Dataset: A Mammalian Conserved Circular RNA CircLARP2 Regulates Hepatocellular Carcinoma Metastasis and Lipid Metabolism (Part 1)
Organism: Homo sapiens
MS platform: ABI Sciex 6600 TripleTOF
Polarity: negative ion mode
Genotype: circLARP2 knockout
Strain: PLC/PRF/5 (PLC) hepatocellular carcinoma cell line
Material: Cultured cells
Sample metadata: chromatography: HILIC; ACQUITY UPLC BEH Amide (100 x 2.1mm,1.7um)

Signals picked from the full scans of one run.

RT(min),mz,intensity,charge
5.05,127.002,1.1e3,-
5.06,182.072,3.5e3,-
5.06,1051.021,2.0e3,-
5.06,948.100,1.8e3,-
5.06,791.027,1.6e3,-
5.06,591.029,1.5e3,-
5.08,740.013,7.7e3,-
5.08,472.037,5.3e3,-
5.08,1181.091,3.8e3,-
5.08,1060.042,2.3e3,-
5.08,568.999,2.1e3,-
5.08,217.001,2.0e3,-
5.08,1039.774,1.2e3,-
5.08,647.059,1.1e3,-
5.09,853.087,7.6e3,-
5.09,308.029,5.1e3,-
5.09,427.018,4.5e3,-
5.09,876.279,3.4e3,-
5.09,373.008,2.8e3,-
5.09,291.007,2.7e3,-
5.09,305.870,2.2e3,-
5.09,822.997,1.7e3,-
5.09,1122.046,1.4e3,-
5.10,661.114,3.0e3,-
5.10,958.052,2.7e3,-
5.10,1152.586,2.5e3,-
5.10,279.067,2.4e3,-
5.10,865.031,2.3e3,-
5.10,989.091,1.8e3,-
5.10,772.978,1.8e3,-
5.10,876.039,1.5e3,-
5.11,1180.084,7.7e3,-
5.11,1070.574,6.5e3,1
5.11,1111.581,3.3e3,-
5.11,263.013,3.1e3,-
5.11,1071.075,2.6e3,-
5.11,619.020,2.4e3,-
5.11,937.008,2.1e3,-
5.11,855.010,2.0e3,-
5.11,978.014,1.6e3,-
5.11,1040.071,1.6e3,-
5.12,882.050,6.7e3,-
5.12,222.328,6.4e3,-
5.12,182.078,4.0e3,-
5.12,362.979,3.2e3,-
5.12,1153.064,2.6e3,-
5.12,526.981,2.2e3,-
5.12,64.032,2.1e3,-
5.12,555.043,2.1e3,-
5.12,1121.494,1.5e3,-
5.12,610.991,1.5e3,-
5.12,905.005,1.5e3,-
5.12,637.230,1.5e3,-
5.12,1071.109,1.5e3,-
5.12,883.066,1.1e3,-
5.12,64.026,1.1e3,-
5.12,1018.064,1.1e3,-
5.12,1072.046,1.1e3,-
5.13,390.035,6.7e3,-
5.13,549.294,6.3e3,-
5.13,284.048,2.6e3,-
5.13,390.639,1.8e3,-
5.13,1039.791,1.4e3,-
5.13,850.026,1.4e3,-
5.13,658.004,1.4e3,-
5.13,226.030,1.4e3,-
5.13,691.994,1.1e3,-
5.13,877.264,1.1e3,-
5.13,64.037,1.1e3,-
5.14,690.087,4.1e3,-
5.14,637.043,2.7e3,-
5.14,839.047,2.4e3,-
5.14,675.091,2.0e3,-
5.14,1039.757,1.7e3,-
5.15,211.005,8.3e3,-
5.15,1134.060,7.9e3,1
5.15,554.039,7.1e3,-
5.15,1159.568,6.3e3,2
5.15,1077.556,6.3e3,1
5.15,712.796,6.2e3,-
5.15,1036.567,6.2e3,-
5.15,786.065,5.7e3,1
5.15,212.045,4.5e3,-
5.15,914.052,3.3e3,-
5.15,1047.549,3.1e3,-
5.15,924.549,3.1e3,-
5.15,1100.998,2.9e3,-
5.15,965.039,2.3e3,-
5.15,1119.566,2.2e3,-
5.15,1085.540,2.2e3,-
5.15,809.037,1.7e3,-
5.15,1129.562,1.7e3,-
5.15,932.010,1.5e3,-
5.15,1007.038,1.4e3,-
5.15,1148.069,1.4e3,-
5.15,309.033,1.4e3,-
5.15,119.037,1.4e3,-
5.16,1052.059,8.3e3,1
5.16,1134.045,5.4e3,1
5.16,1032.069,3.5e3,-
5.16,815.039,3.5e3,-
5.16,1098.057,2.8e3,-
5.16,897.048,2.7e3,-
5.16,872.542,2.6e3,-
5.16,1006.551,2.4e3,-
5.16,1048.059,1.5e3,-
5.17,731.005,5.8e3,-
5.17,1126.563,4.0e3,-
5.17,797.548,1.5e3,-
5.17,729.048,1.5e3,-
5.17,809.017,1.4e3,-
5.17,1092.027,1.0e3,-
5.18,146.045,9.0e3,-
5.18,556.061,7.4e3,1
5.18,1128.063,3.6e3,-
5.18,732.030,3.1e3,-
5.18,966.072,2.0e3,-
5.18,719.354,1.6e3,-
5.19,638.062,6.7e3,-
5.19,1167.558,4.1e3,-
5.19,1044.557,4.0e3,-
5.19,310.047,3.1e3,-
5.19,1039.737,2.0e3,-
5.19,823.018,1.9e3,-
5.19,700.999,1.7e3,-
5.19,1059.049,1.6e3,-
5.19,225.999,1.1e3,-
5.20,631.044,7.8e3,-
5.20,838.554,5.0e3,-
5.20,1085.563,4.1e3,-
5.20,1137.081,3.9e3,-
5.20,1152.724,3.6e3,-
5.20,1097.716,3.5e3,-
5.20,1137.528,2.9e3,-
5.20,63.861,2.8e3,-
5.20,308.368,2.3e3,-
5.20,526.974,1.5e3,-
5.22,1055.032,8.1e3,2
5.22,973.024,7.2e3,2
5.22,1014.022,6.8e3,-
5.22,472.042,5.8e3,-
5.22,891.022,5.7e3,-
5.22,1003.550,5.2e3,-
5.22,1014.532,3.7e3,-
5.22,1179.715,3.1e3,-
5.22,1180.388,2.5e3,-
5.22,493.990,2.3e3,-
5.22,1015.049,2.2e3,-
5.22,1090.939,1.1e3,-
5.23,1096.033,6.8e3,2
5.23,1137.041,5.8e3,1
5.23,921.065,5.5e3,-
5.23,468.555,1.9e3,-
5.23,64.041,1.6e3,-
5.23,346.016,1.2e3,-
5.23,567.998,1.1e3,-
5.23,658.994,1.1e3,-
5.23,463.009,1.1e3,-
5.23,473.031,1.1e3,-
5.23,510.029,1.0e3,-
5.24,467.558,8.7e3,-
5.24,712.782,7.2e3,-
5.24,222.323,5.7e3,-
5.24,658.004,5.5e3,-
5.24,809.045,2.3e3,-
5.24,575.995,2.3e3,-
5.24,936.994,2.3e3,-
5.24,1182.965,2.3e3,-
5.24,1108.023,2.3e3,-
5.24,1100.985,1.9e3,-
5.24,428.015,1.9e3,-
5.24,362.973,1.9e3,-
5.24,63.867,1.9e3,-
5.24,741.010,1.9e3,-
5.24,690.100,1.5e3,-
5.24,943.996,1.5e3,-
5.24,809.503,1.5e3,-
5.24,974.044,1.4e3,-
5.24,1098.389,1.2e3,-
5.24,774.984,1.1e3,-
5.24,650.027,1.1e3,-
5.24,1097.063,1.1e3,-
5.24,692.983,1.1e3,-
5.24,1014.035,9.2e3,-
5.24,932.035,5.0e3,2
5.24,962.553,3.8e3,-
5.24,63.852,3.0e3,-
5.24,1137.544,3.0e3,2
5.24,1044.543,2.8e3,-
5.24,597.036,2.1e3,-
5.24,758.077,2.1e3,-
5.24,965.066,1.8e3,-
5.24,63.941,1.7e3,-
5.25,838.541,5.1e3,-
5.25,891.032,4.6e3,-
5.25,809.024,3.3e3,-
5.25,719.046,2.7e3,-
5.25,761.044,2.7e3,-
5.25,883.052,2.1e3,-
5.25,1056.033,1.9e3,-
5.25,79.384,1.9e3,-
5.25,594.070,1.9e3,-
5.25,702.014,1.6e3,-
5.25,351.029,1.6e3,-
5.25,1098.018,1.4e3,-
5.25,1121.518,1.2e3,-
5.25,64.021,1.0e3,-
5.25,797.530,1.0e3,-
5.26,567.006,4.9e3,-
5.26,64.033,2.9e3,-
5.26,187.023,2.8e3,-
5.26,1152.745,2.1e3,-
5.26,515.028,1.8e3,-
5.26,783.031,1.6e3,-
5.26,1180.724,1.5e3,-
5.26,373.009,1.4e3,-
5.26,1004.045,1.1e3,-
5.27,472.033,5.5e3,-
5.27,1128.074,5.0e3,-
5.27,987.019,4.4e3,-
5.27,1096.547,4.0e3,-
5.27,932.521,2.9e3,-
5.27,676.080,2.3e3,-
5.27,390.644,1.9e3,-
5.27,843.038,1.8e3,-
5.27,565.044,1.5e3,-
5.27,1059.073,1.5e3,-
5.27,922.087,1.5e3,-
5.27,1047.044,1.1e3,-
5.27,493.984,1.1e3,-
5.27,63.946,1.1e3,-
5.27,79.599,1.1e3,-
5.27,79.486,1.1e3,-
5.28,712.794,7.6e3,-
5.28,964.058,6.1e3,-
5.28,1055.516,5.8e3,-
5.28,973.036,5.5e3,-
5.28,1179.699,3.8e3,-
5.28,555.045,2.7e3,-
5.28,1179.745,2.6e3,-
5.28,876.267,2.4e3,-
5.28,758.087,2.3e3,-
5.28,880.555,2.2e3,-
5.28,1015.036,1.9e3,-
5.28,1098.073,1.8e3,-
5.28,1039.767,1.7e3,-
5.28,79.411,1.7e3,-
5.28,865.008,1.7e3,-
5.28,373.999,1.5e3,-
5.28,947.041,1.5e3,-
5.28,1096.506,1.5e3,-
5.28,732.991,1.4e3,-
5.28,784.017,1.4e3,-
5.28,637.215,1.4e3,-
5.28,958.995,1.4e3,-
5.28,815.011,1.4e3,-
5.28,1004.083,1.1e3,-
5.28,768.032,1.1e3,-
5.28,472.875,1.1e3,-
5.28,1153.393,1.0e3,-
5.28,549.303,8.8e3,-
5.28,1180.059,3.9e3,-
5.28,1069.016,3.6e3,-
5.28,850.024,3.0e3,-
5.28,632.039,2.1e3,-
5.28,79.589,1.8e3,-
5.28,308.353,1.8e3,-
5.28,555.078,1.8e3,-
5.28,969.039,1.5e3,-
5.28,883.031,1.5e3,-
5.28,226.003,1.5e3,-
5.28,1140.993,1.5e3,-
5.28,96.259,1.5e3,-
5.28,144.024,1.4e3,-
5.28,1047.078,1.4e3,-
5.28,1029.033,1.2e3,-
5.28,576.991,1.1e3,-
5.28,690.079,1.1e3,-
5.28,63.952,1.1e3,-
5.28,865.020,1.1e3,-
5.28,64.081,1.1e3,-
5.29,1096.047,4.5e3,-
5.29,1178.055,3.7e3,2
5.29,1125.401,2.4e3,-
5.29,1086.055,2.3e3,-
5.29,719.056,2.1e3,-
5.29,948.034,1.5e3,-
5.29,729.051,1.5e3,-
5.29,184.059,1.2e3,-
5.29,979.029,1.1e3,-
5.29,1071.035,1.1e3,-
5.30,181.013,2.3e3,-
5.30,386.809,2.1e3,-
5.30,933.025,1.5e3,-
5.31,299.007,2.0e3,-
5.31,1018.970,2.0e3,-
5.31,1092.051,1.7e3,-
5.31,1122.969,1.6e3,-
5.31,1044.547,1.3e3,-
5.31,729.025,1.0e3,-
5.32,1090.967,2.8e3,-
5.32,1018.998,2.4e3,-
5.32,1172.943,1.6e3,-
5.33,328.983,6.4e3,-
5.33,591.024,5.3e3,-
5.33,740.999,3.3e3,-
5.33,381.008,3.2e3,-
5.33,772.986,3.0e3,1
5.33,619.021,3.0e3,-
5.33,612.057,1.8e3,-
5.33,217.001,1.6e3,-
5.33,545.012,1.5e3,-
5.33,468.572,1.2e3,-
5.33,1141.062,1.2e3,-
5.33,978.028,1.0e3,-
5.34,1167.070,3.7e3,-
5.34,976.995,3.3e3,-
5.34,608.984,3.2e3,-
5.34,809.019,3.1e3,-
5.34,1178.014,3.0e3,-
5.34,320.998,2.8e3,-
5.34,1182.997,2.8e3,1
5.34,659.007,2.6e3,-
5.34,627.020,2.3e3,-
5.34,1014.550,2.0e3,-
5.34,1178.530,1.7e3,-
5.34,568.009,1.7e3,-
5.34,226.000,1.5e3,-
5.34,143.501,1.5e3,-
5.34,979.017,1.0e3,-
5.35,813.017,6.8e3,-
5.35,485.005,4.3e3,-
5.35,1014.021,4.2e3,-
5.35,1055.032,3.5e3,1
5.35,773.001,3.3e3,-
5.35,608.996,2.4e3,1
5.35,891.543,2.2e3,-
5.35,651.009,1.5e3,-
5.35,955.032,1.2e3,-
5.35,610.983,1.1e3,-
5.35,291.998,1.0e3,-
5.35,690.102,1.0e3,-
5.35,528.972,1.0e3,-
5.35,262.074,1.0e3,-
5.36,490.021,3.5e3,-
5.36,654.029,3.1e3,-
5.36,701.016,2.9e3,-
5.36,736.029,2.8e3,-
5.36,818.046,2.5e3,-
5.36,463.014,2.5e3,-
5.36,255.058,2.5e3,-
5.36,455.014,2.3e3,-
5.36,809.041,1.4e3,-
5.36,883.062,1.2e3,-
5.36,745.049,1.0e3,-
5.36,1097.050,1.0e3,-
5.36,1064.044,1.0e3,-
5.38,649.004,8.4e3,-
5.38,567.007,8.4e3,-
5.38,731.014,8.1e3,-
5.38,408.017,3.2e3,-
5.38,537.010,2.6e3,-
5.38,1108.029,2.0e3,-
5.38,1026.010,2.0e3,-
5.38,964.015,1.9e3,-
5.38,336.055,1.5e3,-
5.38,1100.967,1.5e3,-
5.38,374.015,1.2e3,-
5.39,484.998,6.4e3,-
5.39,944.008,2.6e3,-
5.39,1137.054,2.4e3,-
5.39,1101.002,2.2e3,-
5.39,196.060,1.9e3,-
5.39,428.024,1.9e3,-
5.39,988.023,1.7e3,-
5.39,673.017,1.5e3,-
5.39,973.537,1.5e3,-
5.39,944.516,1.3e3,-
5.39,308.363,1.1e3,-
5.39,958.042,1.0e3,-
5.40,987.007,3.5e3,-
5.40,837.996,2.6e3,-
5.40,1059.021,2.6e3,-
5.40,1141.018,2.5e3,-
5.40,217.031,2.4e3,-
5.40,943.984,2.1e3,-
5.40,538.021,1.5e3,-
5.40,676.080,1.3e3,-
5.40,1165.012,1.2e3,-
5.41,448.062,2.5e3,-
5.41,346.016,2.4e3,-
5.41,366.056,2.3e3,-
5.41,187.026,2.0e3,-
5.41,732.006,1.9e3,-
5.41,694.076,1.7e3,-
5.41,612.069,1.5e3,-
5.41,944.499,1.4e3,-
5.42,977.020,3.3e3,1
5.42,282.967,2.2e3,-
5.42,526.988,2.2e3,-
